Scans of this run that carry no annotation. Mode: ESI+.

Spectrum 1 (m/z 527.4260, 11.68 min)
strong (>30%): 527.4249
medium (5-30%): 333.1861 377.2098 421.2368 525.4103
weak (<5%): 177.1111 375.1963

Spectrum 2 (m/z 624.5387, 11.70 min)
strong (>30%): 133.0836 155.1773 314.2340 333.1861 357.3350 377.2164 419.2297 421.2364 422.2413 443.3074 465.2745 485.3340

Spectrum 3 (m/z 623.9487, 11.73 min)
strong (>30%): 117.0914 133.0855 177.1133 269.2808 333.1880 377.2083 419.2247 421.2483 457.3120 463.2540 543.3900
medium (5-30%): 557.4075

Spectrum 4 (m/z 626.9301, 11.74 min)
strong (>30%): 626.9265
medium (5-30%): 117.0891 133.0862 333.1870 377.2137

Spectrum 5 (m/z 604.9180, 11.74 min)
strong (>30%): 604.9141
medium (5-30%): 171.1396 333.1897 377.2108 421.2426

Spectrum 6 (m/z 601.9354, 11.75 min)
strong (>30%): 117.0918 133.0871 172.1060 175.1287 289.1572 333.1892 377.2133 419.2265 421.2385 422.2414 441.3156 443.2945 469.3383 485.3403 501.3257 513.3656 527.3933 529.3668
medium (5-30%): 166.0894

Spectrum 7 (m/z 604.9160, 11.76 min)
strong (>30%): 604.9133
medium (5-30%): 199.0933 377.2073 378.2166 421.2333

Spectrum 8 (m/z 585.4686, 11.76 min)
strong (>30%): 585.4679
medium (5-30%): 582.4019 582.8987 583.4041

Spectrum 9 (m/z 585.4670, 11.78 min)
strong (>30%): 585.4670
medium (5-30%): 582.3994 582.9029 583.4048
weak (<5%): 583.9060

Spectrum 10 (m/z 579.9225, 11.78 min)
strong (>30%): 117.0902 133.0848 172.1047 177.1100 333.1881 377.2127 419.2268 421.2382 457.3114 499.3598

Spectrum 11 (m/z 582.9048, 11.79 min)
strong (>30%): 582.8999
medium (5-30%): 331.1676 333.1877 377.2105 421.2389 422.2380 513.3745
weak (<5%): 177.1118

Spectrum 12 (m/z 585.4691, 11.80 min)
strong (>30%): 585.4691
medium (5-30%): 582.3994 582.9013 583.4017 583.9020
weak (<5%): 333.1870

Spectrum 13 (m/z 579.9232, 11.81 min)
strong (>30%): 333.1858 377.2103 419.2246 421.2415 455.3336 471.3304 485.3474
medium (5-30%): 117.0919 175.1320 194.1156 221.1384 289.1610 375.1997 465.2680 500.3583 543.3911

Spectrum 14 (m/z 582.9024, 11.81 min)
strong (>30%): 582.9005
medium (5-30%): 133.0853 333.1889 377.2134 421.2357
weak (<5%): 177.1115

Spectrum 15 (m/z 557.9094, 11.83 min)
strong (>30%): 117.0912 172.1134 177.1138 333.1863 377.2129 385.2545 421.2390 515.3560 521.2938 543.3774
medium (5-30%): 419.2188 441.3083 471.3251

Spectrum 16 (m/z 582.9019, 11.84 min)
strong (>30%): 582.8996
medium (5-30%): 172.1123 377.2208

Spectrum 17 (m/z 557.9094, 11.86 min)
strong (>30%): 117.0886 133.0835 289.1604 333.1833 377.2093 413.2839 419.2129 421.2393 457.3086 469.3520 501.3321 543.3839
medium (5-30%): 422.2416 486.3516 499.3610 527.3828

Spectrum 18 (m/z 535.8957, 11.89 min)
strong (>30%): 172.1063 289.1559 333.1863 377.2087 378.2191 419.2241 421.2366 469.3427 485.3437 499.3568

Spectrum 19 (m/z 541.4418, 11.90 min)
strong (>30%): 538.3718 538.8719 541.4412
medium (5-30%): 539.3745 539.8702

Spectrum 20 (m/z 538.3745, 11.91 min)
strong (>30%): 538.3750
medium (5-30%): 177.1189 289.1566 333.1862 377.2124 421.2327 465.2635 529.3699

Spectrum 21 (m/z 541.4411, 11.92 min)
strong (>30%): 541.4423
medium (5-30%): 538.3746 538.8782 539.3770
weak (<5%): 539.8765

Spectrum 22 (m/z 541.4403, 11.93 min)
strong (>30%): 541.4413
medium (5-30%): 538.3663 538.8737 539.3763
weak (<5%): 539.8839

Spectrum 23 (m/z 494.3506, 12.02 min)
strong (>30%): 494.3495 494.5676

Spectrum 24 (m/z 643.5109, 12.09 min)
strong (>30%): 643.5114
medium (5-30%): 283.2613
weak (<5%): 284.2665

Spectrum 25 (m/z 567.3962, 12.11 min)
strong (>30%): 567.3972
medium (5-30%): 117.0922 133.0876 289.1628 333.1913 377.2104 421.2399

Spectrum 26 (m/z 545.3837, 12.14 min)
strong (>30%): 545.3828
medium (5-30%): 421.2383 441.3221 542.4379 543.4457
weak (<5%): 117.0934

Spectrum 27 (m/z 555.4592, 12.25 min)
strong (>30%): 555.4568
weak (<5%): 313.1785

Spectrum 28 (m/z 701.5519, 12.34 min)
strong (>30%): 701.5526

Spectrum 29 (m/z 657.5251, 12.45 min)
strong (>30%): 657.5245
weak (<5%): 655.4390

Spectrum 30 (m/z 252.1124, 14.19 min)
strong (>30%): 176.1415 252.1126
medium (5-30%): 108.0786 120.0810 130.0645 131.0712 132.0802 133.0869 134.0952 144.0781 145.0868 146.0954 158.0961 159.1026 160.1095 161.1132 177.1449 184.0497 212.0810
weak (<5%): 148.1119

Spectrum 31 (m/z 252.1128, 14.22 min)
strong (>30%): 176.1416 252.1126
medium (5-30%): 117.0686 120.0777 131.0739 132.0791 133.0860 134.0944 143.0710 144.0795 146.0949 148.1101 158.0942 159.1022 160.1095 174.1270 177.1448 184.0493 194.0708 212.0825
weak (<5%): 91.0519 108.0823 115.0514 118.0661 130.0664 135.0986 145.0868 147.1029

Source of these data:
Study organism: Homo sapiens
MS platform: maXis
Sample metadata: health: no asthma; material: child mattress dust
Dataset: Mattress Dust
